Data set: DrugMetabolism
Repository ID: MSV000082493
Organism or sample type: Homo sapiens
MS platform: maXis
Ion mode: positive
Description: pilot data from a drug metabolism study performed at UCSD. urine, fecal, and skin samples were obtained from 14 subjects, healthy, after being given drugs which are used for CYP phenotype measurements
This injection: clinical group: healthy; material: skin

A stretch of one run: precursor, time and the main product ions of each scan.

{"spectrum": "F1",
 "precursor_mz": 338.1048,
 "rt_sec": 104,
 "mass_to_charge": [123.040, 156.956, 181.082, 183.098, 189.008, 248.083, 250.926, 251.024, 251.121, 257.088, 291.051, 311.055, 313.066, 316.001],
 "height": [15, 24, 100, 58, 12, 13, 15, 12, 13, 12, 17, 21, 14, 12]}

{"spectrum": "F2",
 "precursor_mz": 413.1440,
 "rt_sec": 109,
 "mass_to_charge": [113.097, 170.997, 175.031, 211.093, 213.110, 225.112, 250.080, 251.092, 253.111, 285.952, 331.939, 359.068, 371.109, 413.141],
 "height": [8, 6, 6, 7, 6, 11, 9, 7, 6, 6, 8, 12, 12, 100]}

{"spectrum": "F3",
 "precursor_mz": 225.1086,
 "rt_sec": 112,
 "mass_to_charge": [105.062, 145.058, 149.058, 153.062, 166.062, 172.954, 180.006, 203.056, 207.125, 208.068, 212.085, 213.966, 214.967, 225.110],
 "height": [6, 14, 7, 11, 9, 5, 6, 17, 5, 6, 9, 5, 5, 100]}

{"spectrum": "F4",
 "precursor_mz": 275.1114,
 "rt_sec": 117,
 "mass_to_charge": [127.069, 155.076, 169.016, 193.957, 206.035, 216.111, 218.105, 223.063, 238.101, 245.083, 246.024, 246.119, 253.037, 258.925],
 "height": [69, 64, 67, 81, 56, 53, 58, 94, 61, 100, 58, 64, 75, 61]}

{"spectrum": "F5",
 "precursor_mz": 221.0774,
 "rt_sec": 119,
 "mass_to_charge": [118.062, 123.037, 141.059, 141.090, 161.993, 167.100, 179.015, 182.023, 184.067, 185.116, 189.109, 208.069, 209.079, 221.077],
 "height": [8, 6, 6, 6, 7, 5, 6, 8, 10, 16, 7, 8, 7, 100]}

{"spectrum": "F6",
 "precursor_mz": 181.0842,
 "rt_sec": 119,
 "mass_to_charge": [90.943, 97.956, 128.966, 130.975, 134.092, 136.083, 137.055, 141.933, 157.973, 159.968, 163.074, 165.031, 165.088, 181.081],
 "height": [5, 4, 6, 6, 4, 5, 9, 4, 6, 10, 5, 4, 4, 100]}

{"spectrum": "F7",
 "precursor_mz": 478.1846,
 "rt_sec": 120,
 "mass_to_charge": [116.028, 159.073, 160.081, 171.061, 176.104, 233.077, 264.079, 267.033, 267.117, 303.088, 306.122, 321.002, 475.123, 476.123],
 "height": [9, 50, 12, 9, 100, 9, 9, 12, 10, 20, 9, 8, 24, 11]}

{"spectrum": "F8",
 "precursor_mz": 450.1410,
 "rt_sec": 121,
 "mass_to_charge": [151.035, 181.047, 193.056, 209.073, 217.037, 237.069, 267.122, 269.063, 291.354, 295.117, 303.088, 304.088, 308.942, 401.148],
 "height": [25, 18, 8, 7, 11, 7, 11, 10, 7, 12, 100, 33, 8, 8]}

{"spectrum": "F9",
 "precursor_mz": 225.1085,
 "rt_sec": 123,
 "mass_to_charge": [89.053, 95.083, 126.052, 131.969, 135.069, 149.095, 160.035, 161.969, 167.066, 195.965, 207.096, 209.089, 220.987, 225.109],
 "height": [2, 2, 2, 2, 2, 2, 3, 2, 3, 2, 2, 2, 2, 100]}

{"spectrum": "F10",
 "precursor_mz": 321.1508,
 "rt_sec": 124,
 "mass_to_charge": [93.065, 127.029, 167.073, 185.048, 215.016, 216.110, 247.033, 291.120, 297.038, 300.991, 302.051, 303.141, 319.129, 321.152],
 "height": [4, 4, 4, 5, 4, 6, 6, 5, 5, 5, 5, 55, 6, 100]}

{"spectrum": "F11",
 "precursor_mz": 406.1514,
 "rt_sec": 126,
 "mass_to_charge": [151.034, 303.087, 304.089, 406.149],
 "height": [10, 100, 18, 4]}

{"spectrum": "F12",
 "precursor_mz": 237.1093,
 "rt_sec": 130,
 "mass_to_charge": [115.073, 134.909, 163.078, 181.084, 183.911, 209.922, 210.996, 213.059, 213.922, 215.036, 221.068, 231.921, 235.040, 237.109],
 "height": [4, 4, 11, 4, 5, 5, 4, 5, 6, 4, 4, 5, 4, 100]}

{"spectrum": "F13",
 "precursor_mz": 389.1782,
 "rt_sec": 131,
 "mass_to_charge": [116.982, 137.058, 174.039, 203.077, 216.008, 223.093, 229.000, 237.058, 331.143, 344.094, 379.103, 387.160, 387.199, 389.179],
 "height": [6, 4, 4, 5, 4, 10, 4, 4, 5, 5, 5, 12, 5, 100]}

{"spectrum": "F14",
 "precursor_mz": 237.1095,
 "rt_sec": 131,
 "mass_to_charge": [161.064, 163.065, 177.087, 182.043, 185.060, 186.016, 198.995, 209.082, 213.954, 221.120, 223.118, 231.935, 235.094, 237.111],
 "height": [7, 9, 7, 8, 8, 12, 8, 8, 8, 10, 8, 7, 13, 100]}

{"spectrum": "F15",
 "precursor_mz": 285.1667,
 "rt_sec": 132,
 "mass_to_charge": [134.077, 155.065, 167.066, 205.093, 209.103, 224.099, 226.097, 231.053, 239.052, 266.110, 267.042, 283.149, 283.175, 285.165],
 "height": [5, 5, 5, 5, 7, 7, 5, 5, 4, 4, 5, 12, 6, 100]}

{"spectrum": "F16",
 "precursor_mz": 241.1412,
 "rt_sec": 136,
 "mass_to_charge": [113.057, 113.094, 123.038, 133.103, 141.053, 152.082, 153.090, 167.071, 177.091, 179.055, 185.076, 223.136, 225.152, 241.139],
 "height": [8, 10, 10, 10, 8, 7, 8, 9, 11, 9, 9, 7, 12, 100]}

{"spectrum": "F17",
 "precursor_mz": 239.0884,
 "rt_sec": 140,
 "mass_to_charge": [113.056, 126.094, 139.074, 141.086, 163.067, 164.049, 165.038, 173.012, 176.071, 205.123, 221.111, 223.136, 224.101, 233.919],
 "height": [86, 74, 66, 69, 74, 69, 80, 94, 77, 77, 94, 77, 100, 74]}

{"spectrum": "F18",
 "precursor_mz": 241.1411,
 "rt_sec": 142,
 "mass_to_charge": [99.040, 126.052, 132.087, 132.106, 181.081, 187.122, 205.124, 207.148, 211.098, 211.126, 223.095, 224.089, 228.049, 241.141],
 "height": [3, 10, 4, 4, 3, 4, 4, 4, 4, 4, 4, 5, 5, 100]}

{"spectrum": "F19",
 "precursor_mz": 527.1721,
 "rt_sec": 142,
 "mass_to_charge": [155.029, 241.135, 251.125, 267.102, 267.126, 267.161, 283.151, 293.090, 297.132, 303.111, 309.107, 329.082, 418.137, 527.174],
 "height": [5, 10, 42, 6, 5, 6, 10, 5, 8, 5, 5, 5, 5, 100]}

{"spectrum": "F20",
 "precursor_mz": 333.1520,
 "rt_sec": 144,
 "mass_to_charge": [149.057, 163.073, 179.113, 207.083, 211.068, 225.041, 243.051, 245.067, 261.066, 289.149, 320.095, 331.140, 331.203, 333.153],
 "height": [52, 12, 11, 9, 8, 9, 10, 9, 9, 9, 10, 17, 8, 100]}

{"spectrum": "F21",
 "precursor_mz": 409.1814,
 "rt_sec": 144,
 "mass_to_charge": [124.035, 167.068, 209.078, 225.048, 225.110, 249.113, 306.139, 357.056, 373.138, 376.168, 383.036, 407.134, 407.189, 409.184],
 "height": [8, 11, 26, 7, 16, 13, 7, 8, 7, 7, 7, 12, 100, 100]}

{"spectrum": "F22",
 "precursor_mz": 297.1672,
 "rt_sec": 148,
 "mass_to_charge": [85.023, 95.050, 97.064, 111.046, 179.143, 252.116, 261.190, 277.219, 279.117, 279.162, 280.166, 295.129, 295.158, 297.167],
 "height": [3, 3, 3, 2, 3, 3, 2, 3, 3, 4, 3, 3, 5, 100]}

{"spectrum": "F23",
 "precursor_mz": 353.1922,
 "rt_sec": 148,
 "mass_to_charge": [167.073, 226.954, 230.119, 239.112, 245.039, 268.118, 270.051, 281.065, 334.115, 336.999, 351.092, 351.140, 351.183, 353.195],
 "height": [5, 8, 6, 5, 6, 6, 5, 5, 6, 6, 6, 7, 15, 100]}

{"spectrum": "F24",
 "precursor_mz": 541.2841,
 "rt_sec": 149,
 "mass_to_charge": [151.039, 181.047, 225.106, 249.111, 259.087, 267.158, 271.113, 281.134, 283.152, 337.103, 497.229, 523.277, 539.190, 541.284],
 "height": [21, 10, 8, 13, 8, 13, 8, 28, 65, 24, 11, 18, 22, 100]}

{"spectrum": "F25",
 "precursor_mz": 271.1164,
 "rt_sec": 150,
 "mass_to_charge": [99.062, 107.082, 129.052, 139.074, 141.052, 156.011, 176.069, 180.076, 201.126, 252.131, 255.039, 257.069, 269.141, 271.115],
 "height": [8, 9, 13, 13, 14, 9, 10, 9, 9, 9, 12, 10, 11, 100]}

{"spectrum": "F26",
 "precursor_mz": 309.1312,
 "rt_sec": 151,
 "mass_to_charge": [107.079, 146.047, 165.087, 173.081, 181.046, 182.048, 210.038, 219.055, 234.082, 270.042, 291.166, 307.117, 307.154, 309.134],
 "height": [7, 7, 75, 6, 12, 6, 7, 11, 12, 7, 7, 28, 29, 100]}

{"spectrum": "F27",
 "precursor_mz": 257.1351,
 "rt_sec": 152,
 "mass_to_charge": [168.110, 170.080, 173.072, 181.083, 181.122, 182.129, 192.073, 197.022, 197.081, 197.122, 221.135, 231.056, 237.151, 257.135],
 "height": [6, 7, 6, 6, 23, 10, 6, 6, 11, 6, 6, 13, 6, 100]}

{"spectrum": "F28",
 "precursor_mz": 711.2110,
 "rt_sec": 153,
 "mass_to_charge": [249.112, 267.126, 268.124, 311.150, 312.078, 369.221, 383.169, 401.154, 407.132, 535.142, 537.156, 549.158, 687.364, 711.216],
 "height": [17, 8, 5, 5, 5, 6, 5, 5, 5, 8, 5, 15, 5, 100]}

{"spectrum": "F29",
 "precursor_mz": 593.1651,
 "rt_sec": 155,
 "mass_to_charge": [151.038, 279.126, 281.137, 289.068, 291.087, 301.070, 303.085, 304.083, 323.146, 337.106, 337.133, 337.167, 441.117, 591.208],
 "height": [18, 16, 35, 17, 48, 23, 100, 16, 16, 30, 16, 16, 26, 18]}

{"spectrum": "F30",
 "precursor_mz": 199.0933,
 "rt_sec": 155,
 "mass_to_charge": [91.052, 123.081, 137.092, 138.064, 148.062, 164.047, 170.064, 180.105, 181.083, 181.120, 183.053, 188.066, 191.067, 199.093],
 "height": [14, 8, 14, 10, 8, 14, 13, 9, 10, 15, 11, 8, 15, 100]}
